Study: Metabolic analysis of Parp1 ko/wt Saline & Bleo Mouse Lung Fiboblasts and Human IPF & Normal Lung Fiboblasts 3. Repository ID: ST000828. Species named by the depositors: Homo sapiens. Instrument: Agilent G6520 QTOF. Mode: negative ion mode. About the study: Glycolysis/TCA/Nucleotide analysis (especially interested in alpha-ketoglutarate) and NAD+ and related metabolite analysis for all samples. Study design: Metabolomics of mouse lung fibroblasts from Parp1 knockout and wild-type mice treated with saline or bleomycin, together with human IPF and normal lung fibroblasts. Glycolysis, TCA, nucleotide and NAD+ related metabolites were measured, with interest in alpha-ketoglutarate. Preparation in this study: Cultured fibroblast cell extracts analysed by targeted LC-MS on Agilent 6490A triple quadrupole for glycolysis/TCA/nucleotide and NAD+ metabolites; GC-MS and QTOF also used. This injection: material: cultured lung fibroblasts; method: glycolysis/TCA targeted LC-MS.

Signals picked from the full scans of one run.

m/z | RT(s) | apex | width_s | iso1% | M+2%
383.048 | 1271 | 2.2e3 | 24 | - | -
372.038 | 1274 | 3.8e3 | 21 | 33 | -
194.906 | 1274 | 2.7e3 | 109 | - | -
174.954 | 1274 | 1.5e3 | 17 | - | -
766.101 | 1275 | 1.0e4 | 19 | - | -
382.547 | 1275 | 7.8e3 | 23 | - | -
768.101 | 1276 | 1.4e3 | 18 | 23 | -
371.537 | 1278 | 1.4e4 | 22 | 9 | -
174.955 | 1280 | 1.5e3 | 16 | - | -
288.911 | 1282 | 1.3e3 | 14 | - | -
474.840 | 1284 | 1.3e3 | 25 | - | -
184.985 | 1287 | 7.1e3 | 26 | - | -
247.040 | 1294 | 1.9e3 | 111 | - | -
248.971 | 1297 | 1.4e3 | 51 | - | -
174.957 | 1297 | 1.4e3 | 15 | - | -
272.882 | 1298 | 1.4e3 | 55 | - | -
174.952 | 1303 | 2.0e3 | 20 | - | -
505.986 | 1308 | 1.0e5 | 17 | 14 | 4
426.020 | 1308 | 1.5e4 | 19 | - | -
527.964 | 1308 | 1.0e4 | 19 | 21 | -
516.972 | 1308 | 2.6e3 | 13 | 43 | -
587.973 | 1308 | 2.3e3 | 18 | 31 | 22
528.961 | 1308 | 2.3e3 | 8 | - | -
516.019 | 1308 | 1.5e3 | 16 | - | -
226.939 | 1308 | 1.4e3 | 20 | - | -
292.889 | 1308 | 1.4e3 | 28 | 24 | -
263.474 | 1308 | 1.4e3 | 19 | - | -
427.533 | 1309 | 1.6e3 | 10 | - | -
406.540 | 1310 | 4.6e3 | 16 | 32 | -
565.948 | 1310 | 2.2e3 | 15 | - | -
547.943 | 1310 | 1.8e3 | 16 | - | -
448.001 | 1310 | 1.6e3 | 20 | - | -
134.046 | 1310 | 1.4e3 | 18 | - | -
346.054 | 1310 | 1.3e3 | 15 | - | -
217.002 | 1311 | 3.1e3 | 286 | - | -
427.022 | 1311 | 2.4e3 | 18 | 42 | -
158.924 | 1311 | 1.3e3 | 17 | - | -
638.028 | 1312 | 1.6e3 | 100 | - | -
338.991 | 1313 | 2.0e3 | 15 | - | -
234.921 | 1317 | 1.6e3 | 18 | - | -
210.931 | 1329 | 3.5e3 | 50 | - | -
288.909 | 1330 | 1.9e3 | 50 | - | -
312.906 | 1332 | 2.5e3 | 53 | 33 | -
292.889 | 1332 | 1.3e3 | 20 | - | -
314.903 | 1336 | 1.4e3 | 21 | - | -
332.915 | 1336 | 1.3e3 | 48 | - | -
234.920 | 1343 | 1.4e3 | 17 | - | -
174.954 | 1347 | 2.1e3 | 42 | - | -
908.051 | 1348 | 2.0e3 | 1228 | - | -
283.263 | 1349 | 2.8e3 | 77 | - | -
261.059 | 1349 | 1.5e3 | 13 | - | -
984.005 | 1349 | 1.4e3 | 71 | - | -
234.917 | 1351 | 1.3e3 | 19 | - | -
522.984 | 1355 | 1.0e4 | 20 | 29 | -
271.473 | 1355 | 1.5e3 | 20 | - | -
442.015 | 1356 | 1.4e4 | 20 | 16 | -
603.963 | 1356 | 1.5e3 | 21 | 30 | -
543.958 | 1357 | 9.4e3 | 22 | - | -
463.990 | 1357 | 2.4e3 | 22 | - | -
532.966 | 1357 | 1.8e3 | 16 | 57 | -
521.981 | 1358 | 7.3e4 | 20 | - | -
173.955 | 1358 | 1.7e3 | 8 | - | -
559.931 | 1358 | 1.4e3 | 19 | - | -
581.946 | 1359 | 2.5e3 | 21 | - | -
544.959 | 1360 | 1.9e3 | 22 | - | -
234.921 | 1366 | 1.5e3 | 18 | - | -
288.912 | 1367 | 1.3e3 | 12 | - | -
314.906 | 1370 | 1.5e3 | 45 | - | -
959.976 | 1373 | 1.5e3 | 479 | - | -
272.883 | 1378 | 1.3e3 | 92 | - | -
234.921 | 1382 | 1.6e3 | 41 | - | -
257.924 | 1388 | 1.4e3 | 71 | - | -
259.921 | 1388 | 1.3e3 | 47 | - | -
312.907 | 1393 | 3.4e3 | 39 | - | -
288.908 | 1398 | 2.0e3 | 43 | - | -
314.905 | 1401 | 1.7e3 | 21 | - | -
396.863 | 1402 | 1.7e3 | 151 | - | -
194.908 | 1403 | 1.4e3 | 17 | - | -
984.009 | 1408 | 1.3e3 | 19 | - | -
312.907 | 1413 | 3.8e3 | 224 | - | -
233.923 | 1413 | 1.4e3 | 90 | - | -
396.863 | 1424 | 1.5e3 | 177 | - | -
314.906 | 1425 | 1.7e3 | 37 | - | -
234.919 | 1427 | 1.4e3 | 6 | - | -
980.016 | 1430 | 1.0e6 | 1249 | 22 | 4
1040.037 | 1430 | 5.9e4 | 4 | 27 | -
880.020 | 1430 | 2.1e4 | 139 | 21 | 4
1030.011 | 1430 | 5.9e3 | 1232 | 26 | 8
896.012 | 1430 | 3.5e3 | 4 | - | -
1062.017 | 1430 | 3.1e3 | 891 | 39 | -
984.005 | 1430 | 1.4e3 | 97 | - | -
601.946 | 1435 | 1.5e3 | 24 | - | -
259.920 | 1439 | 1.6e3 | 112 | - | -
194.905 | 1439 | 1.3e3 | 23 | - | -
234.921 | 1440 | 1.5e3 | 59 | - | -
258.920 | 1441 | 6.0e3 | 313 | - | -
272.881 | 1441 | 1.4e3 | 64 | - | -
136.936 | 1442 | 2.8e3 | 123 | - | -
257.924 | 1442 | 1.8e3 | 216 | - | -
336.897 | 1449 | 4.1e3 | 299 | - | -
247.042 | 1453 | 2.0e3 | 28 | - | -
194.909 | 1456 | 1.4e3 | 17 | - | -
314.903 | 1458 | 1.5e3 | 12 | - | -
261.058 | 1459 | 1.3e3 | 20 | - | -
136.936 | 1465 | 2.9e3 | 43 | - | -
199.000 | 1470 | 1.7e3 | 55 | - | -
330.917 | 1476 | 2.8e3 | 249 | - | -
288.911 | 1482 | 1.9e3 | 22 | - | -
233.924 | 1482 | 1.4e3 | 74 | - | -
247.040 | 1487 | 2.6e3 | 182 | - | -
314.907 | 1490 | 1.6e3 | 34 | - | -
744.080 | 1490 | 1.5e3 | 42 | - | -
354.955 | 1497 | 2.0e3 | 190 | - | -
314.906 | 1498 | 1.4e3 | 26 | - | -
234.921 | 1503 | 1.6e3 | 35 | - | -
332.914 | 1505 | 1.6e3 | 154 | - | -
1031.014 | 1507 | 1.5e3 | 290 | - | -
998.022 | 1507 | 1.4e3 | 6 | 25 | -
261.058 | 1510 | 1.3e3 | 57 | - | -
288.909 | 1518 | 2.3e3 | 119 | - | -
292.890 | 1538 | 1.4e3 | 199 | - | -
233.922 | 1538 | 1.4e3 | 41 | - | -
259.920 | 1538 | 1.3e3 | 81 | - | -
314.904 | 1540 | 1.3e3 | 7 | - | -
136.936 | 1545 | 2.9e3 | 105 | - | -
984.007 | 1548 | 1.3e3 | 34 | - | -
959.976 | 1549 | 1.3e3 | 184 | - | -
209.933 | 1558 | 1.3e3 | 100 | - | -
234.922 | 1559 | 1.5e3 | 38 | - | -
288.909 | 1563 | 2.2e3 | 37 | 18 | -
292.887 | 1565 | 1.4e3 | 14 | - | -
174.955 | 1568 | 2.6e3 | 234 | - | -
234.921 | 1572 | 1.6e3 | 69 | - | -
247.041 | 1573 | 2.5e3 | 46 | - | -
314.905 | 1577 | 1.6e3 | 70 | - | -
232.924 | 1578 | 7.8e3 | 368 | - | -
780.025 | 1581 | 1.3e3 | 26 | - | -
330.918 | 1583 | 2.8e3 | 59 | - | -
233.924 | 1583 | 1.5e3 | 37 | - | -
332.914 | 1585 | 1.4e3 | 77 | - | -
288.908 | 1587 | 1.9e3 | 24 | - | -
335.902 | 1587 | 1.3e3 | 22 | - | -
136.934 | 1594 | 2.7e3 | 9 | - | -
174.953 | 1595 | 2.2e3 | 13 | - | -
209.932 | 1597 | 1.3e3 | 5 | - | -
257.924 | 1601 | 1.5e3 | 28 | - | -
199.000 | 1602 | 2.5e3 | 140 | - | -
156.944 | 1602 | 1.5e3 | 113 | - | -
173.957 | 1606 | 3.1e3 | 252 | - | -
154.946 | 1607 | 1.2e4 | 333 | - | -
155.946 | 1607 | 1.6e3 | 263 | - | -
261.055 | 1611 | 1.3e3 | 31 | - | -
172.957 | 1612 | 2.4e4 | 344 | - | -
136.936 | 1612 | 3.1e3 | 63 | - | -
174.955 | 1612 | 2.7e3 | 19 | - | -
292.890 | 1614 | 1.7e3 | 91 | - | -
174.956 | 1618 | 2.5e3 | 45 | - | -
343.071 | 1618 | 1.3e3 | 18 | 33 | -
210.931 | 1620 | 4.6e3 | 463 | - | -
780.026 | 1621 | 1.3e3 | 119 | - | -
208.934 | 1622 | 1.1e4 | 482 | - | -
285.098 | 1626 | 1.3e3 | 47 | - | -
233.923 | 1628 | 1.4e3 | 28 | - | -
248.973 | 1628 | 1.3e3 | 8 | - | -
235.180 | 1634 | 2.4e3 | 104 | - | -
487.284 | 1634 | 1.5e3 | 68 | 30 | -
241.217 | 1637 | 1.7e3 | 23 | - | -
311.168 | 1638 | 2.2e3 | 27 | 29 | -
209.934 | 1638 | 1.4e3 | 62 | - | -
255.232 | 1639 | 2.9e4 | 196 | - | -
256.236 | 1642 | 5.6e3 | 56 | - | -
293.177 | 1644 | 2.5e3 | 95 | - | -
325.182 | 1645 | 1.6e3 | 28 | - | -
261.056 | 1646 | 1.7e3 | 6 | - | -
984.005 | 1646 | 1.3e3 | 60 | - | -
174.958 | 1655 | 1.5e3 | 15 | - | -
336.896 | 1656 | 1.3e3 | 8 | - | -
249.036 | 1660 | 2.2e3 | 48 | 14 | -
288.908 | 1664 | 2.6e3 | 155 | - | -
234.922 | 1665 | 1.4e3 | 38 | - | -
233.923 | 1666 | 1.4e3 | 71 | - | -
285.096 | 1671 | 1.3e3 | 9 | - | -
258.920 | 1673 | 2.5e3 | 41 | - | -
312.905 | 1679 | 1.7e3 | 33 | - | -
209.933 | 1680 | 1.3e3 | 40 | - | -
983.999 | 1682 | 1.3e3 | 40 | - | -
232.924 | 1685 | 6.6e3 | 155 | - | -
194.908 | 1695 | 1.5e3 | 7 | - | -
286.911 | 1700 | 4.3e3 | 428 | - | -
258.920 | 1708 | 2.7e3 | 310 | - | -
581.956 | 1713 | 1.3e3 | 55 | - | -
984.001 | 1714 | 1.7e3 | 41 | - | -
311.170 | 1717 | 1.5e3 | 12 | - | -
128.034 | 1719 | 1.6e3 | 199 | - | -
235.181 | 1726 | 1.6e3 | 54 | - | -
983.999 | 1739 | 1.5e3 | 14 | - | -
311.168 | 1748 | 1.8e3 | 42 | - | -
285.100 | 1754 | 2.3e3 | 148 | - | -
293.178 | 1763 | 2.0e3 | 38 | - | -
311.165 | 1770 | 1.4e3 | 11 | 24 | -
330.920 | 1770 | 1.3e3 | 31 | - | -
241.216 | 1778 | 1.4e3 | 68 | - | -
193.053 | 1780 | 1.6e3 | 160 | - | -
194.906 | 1784 | 2.0e3 | 133 | - | -
293.178 | 1786 | 1.7e3 | 76 | - | -
311.169 | 1787 | 1.7e3 | 20 | 27 | -
194.905 | 1804 | 1.8e3 | 51 | - | -
285.098 | 1810 | 2.3e3 | 8 | - | -
235.180 | 1817 | 1.6e3 | 99 | - | -
983.990 | 1820 | 1.7e3 | 8 | - | -
176.044 | 1826 | 2.0e3 | 289 | - | -
227.200 | 1828 | 1.4e3 | 78 | - | -
115.076 | 1840 | 1.4e3 | 212 | - | -
227.202 | 1842 | 1.4e3 | 12 | - | -
128.035 | 1843 | 1.4e3 | 65 | - | -
996.011 | 1845 | 2.8e5 | 5 | 23 | 4
896.015 | 1845 | 1.9e4 | 4 | 17 | -
1176.235 | 1845 | 3.1e3 | 4 | 33 | -
978.977 | 1845 | 2.8e3 | 7 | - | -
1046.007 | 1845 | 2.6e3 | 4 | - | -
357.931 | 1845 | 1.8e3 | 5 | - | -
603.957 | 1845 | 1.6e3 | 11 | - | -
241.217 | 1845 | 1.3e3 | 28 | - | -
1040.039 | 1848 | 2.2e5 | 4 | 31 | 6
805.985 | 1848 | 2.0e5 | 4 | 19 | 3
705.989 | 1848 | 3.4e4 | 4 | 16 | -
727.992 | 1848 | 3.0e4 | 4 | 15 | -
120.038 | 1848 | 1.9e4 | 9 | - | -
261.060 | 1848 | 1.4e4 | 8 | 14 | -
827.984 | 1848 | 1.0e4 | 4 | 18 | -
939.999 | 1848 | 8.3e3 | 12 | - | -
581.957 | 1848 | 7.0e3 | 4 | - | -
1072.057 | 1848 | 3.2e3 | 9 | - | -
693.970 | 1848 | 2.2e3 | 4 | - | -
481.963 | 1848 | 2.1e3 | 12 | - | -
796.024 | 1848 | 2.1e3 | 5 | - | -
785.978 | 1848 | 2.1e3 | 10 | - | -
171.137 | 1848 | 1.9e3 | 131 | - | -
1090.035 | 1848 | 1.9e3 | 9 | - | -
989.010 | 1848 | 1.7e3 | 4 | - | -
877.000 | 1848 | 1.5e3 | 10 | - | -
593.978 | 1848 | 1.4e3 | 4 | - | -
882.009 | 1848 | 1.4e3 | 4 | - | -
715.972 | 1848 | 1.4e3 | 13 | - | -
1092.136 | 1848 | 1.3e3 | 11 | - | -
889.019 | 1848 | 1.3e3 | 11 | - | -
193.053 | 1849 | 1.6e3 | 54 | - | -
193.055 | 1853 | 1.3e3 | 7 | - | -
208.071 | 1856 | 1.5e3 | 105 | - | -
217.002 | 1866 | 3.3e3 | 187 | - | -
955.971 | 1867 | 2.9e5 | 77 | 20 | 32
965.998 | 1867 | 1.8e4 | 17 | - | -
1040.046 | 1868 | 3.9e5 | 3 | 51 | -
805.990 | 1868 | 3.8e5 | 3 | 30 | -
119.036 | 1868 | 3.7e5 | 3 | 8 | -
996.011 | 1868 | 3.1e5 | 3 | 24 | 4
705.990 | 1868 | 8.5e4 | 3 | - | -
727.992 | 1868 | 8.1e4 | 3 | - | -
982.995 | 1868 | 3.0e4 | 4 | 16 | -
966.995 | 1868 | 2.8e4 | 8 | - | -
880.020 | 1868 | 2.6e4 | 4 | 22 | -
855.977 | 1868 | 2.0e4 | 4 | - | -
940.002 | 1868 | 1.2e4 | 4 | 19 | -
285.100 | 1869 | 2.2e3 | 102 | - | -
249.032 | 1870 | 3.5e3 | 212 | - | -
330.918 | 1871 | 1.3e3 | 21 | - | -
193.054 | 1872 | 1.5e3 | 34 | - | -
581.958 | 1884 | 1.6e3 | 23 | - | -
194.906 | 1885 | 1.9e3 | 53 | - | -
983.996 | 1888 | 1.8e3 | 15 | - | -
143.107 | 1890 | 1.4e3 | 223 | - | -
194.903 | 1897 | 1.6e3 | 6 | - | -
227.200 | 1899 | 1.4e3 | 62 | - | -
241.217 | 1904 | 1.4e3 | 44 | - | -
249.034 | 1908 | 3.4e3 | 7 | - | -
249.030 | 1912 | 3.3e3 | 4 | - | -
227.200 | 1913 | 1.3e3 | 23 | - | -
194.905 | 1916 | 1.9e3 | 53 | - | -
193.053 | 1926 | 1.7e3 | 44 | - | -
176.046 | 1932 | 1.3e3 | 9 | - | -
284.267 | 1934 | 1.6e3 | 210 | - | -
256.237 | 1942 | 2.1e3 | 18 | - | -
807.989 | 1945 | 1.5e3 | 94 | - | -
312.907 | 1946 | 1.4e3 | 95 | - | -
241.216 | 1955 | 1.4e3 | 92 | - | -
227.202 | 1958 | 1.3e3 | 43 | - | -
983.996 | 1966 | 2.0e3 | 185 | - | -
193.053 | 1979 | 1.6e3 | 116 | - | -
285.100 | 1980 | 2.4e3 | 163 | - | -
227.200 | 1982 | 1.3e3 | 12 | - | -
171.137 | 2010 | 1.6e3 | 107 | - | -
121.034 | 2012 | 1.3e3 | 9 | - | -
435.082 | 2019 | 1.3e3 | 166 | 27 | -
157.120 | 2022 | 2.1e3 | 6 | - | -
227.200 | 2023 | 1.4e3 | 87 | - | -
284.265 | 2030 | 1.3e3 | 19 | - | -
258.920 | 2034 | 2.0e3 | 64 | - | -
249.032 | 2040 | 3.7e3 | 170 | - | -
227.202 | 2075 | 1.5e3 | 18 | - | -
